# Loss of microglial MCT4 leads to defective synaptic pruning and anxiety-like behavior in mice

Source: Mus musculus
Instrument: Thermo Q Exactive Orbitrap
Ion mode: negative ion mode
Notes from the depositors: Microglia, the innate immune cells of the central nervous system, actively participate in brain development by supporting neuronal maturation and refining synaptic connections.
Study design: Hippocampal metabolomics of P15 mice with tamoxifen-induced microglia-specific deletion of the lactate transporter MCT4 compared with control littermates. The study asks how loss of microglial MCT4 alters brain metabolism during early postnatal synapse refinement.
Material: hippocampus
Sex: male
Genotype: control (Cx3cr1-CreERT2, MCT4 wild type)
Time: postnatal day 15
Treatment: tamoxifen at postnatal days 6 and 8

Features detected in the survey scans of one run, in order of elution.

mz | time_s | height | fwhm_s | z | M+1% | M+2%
177.982 | 16 | 2.9e3 | 13 | - | - | -
95.979 | 16 | 6.3e4 | 4 | - | - | -
172.141 | 16 | 3.3e3 | 20 | - | - | -
213.149 | 16 | 3.3e3 | 10 | - | - | -
144.029 | 16 | 3.2e3 | 4 | - | - | -
158.949 | 17 | 3.5e3 | 17 | - | - | -
123.038 | 18 | 3.9e3 | 5 | - | - | -
194.988 | 18 | 3.2e3 | 10 | - | - | -
116.923 | 19 | 7.0e3 | 7 | - | - | -
115.002 | 19 | 3.5e3 | 3 | - | - | -
84.989 | 19 | 1.0e5 | 4 | - | - | -
91.029 | 19 | 6.8e4 | 10 | - | - | -
194.960 | 19 | 4.6e3 | 27 | - | - | -
198.900 | 19 | 4.2e3 | 17 | - | - | -
107.925 | 19 | 4.1e3 | 18 | - | - | -
142.061 | 19 | 4.0e3 | 11 | - | - | -
299.098 | 19 | 3.3e3 | 27 | - | - | -
200.892 | 20 | 4.6e3 | 12 | - | - | -
199.918 | 20 | 3.0e3 | 14 | - | - | -
116.923 | 21 | 7.9e3 | 16 | - | - | -
238.968 | 21 | 5.6e3 | 27 | - | - | -
173.081 | 21 | 3.4e3 | 21 | - | - | -
153.912 | 23 | 8.8e3 | 25 | - | - | -
206.897 | 23 | 3.6e3 | 5 | - | - | -
200.910 | 23 | 3.3e3 | 19 | - | - | -
94.982 | 23 | 9.0e3 | 8 | - | - | -
121.941 | 23 | 3.8e3 | 17 | - | - | -
242.911 | 23 | 3.7e3 | 20 | - | - | -
166.956 | 23 | 3.3e3 | 9 | - | - | -
171.019 | 24 | 4.3e3 | 10 | - | - | -
168.998 | 24 | 5.0e3 | 20 | - | - | -
272.938 | 24 | 3.9e3 | 27 | - | - | -
134.895 | 24 | 3.6e3 | 25 | - | - | -
128.958 | 24 | 3.6e3 | 14 | - | - | -
134.959 | 24 | 3.5e3 | 7 | - | - | -
159.066 | 24 | 3.2e3 | 7 | - | - | -
158.949 | 24 | 3.1e3 | 5 | - | - | -
84.989 | 25 | 9.8e4 | 10 | - | - | -
99.018 | 25 | 9.6e4 | 27 | 1 | 4 | -
121.028 | 25 | 7.8e4 | 28 | - | - | -
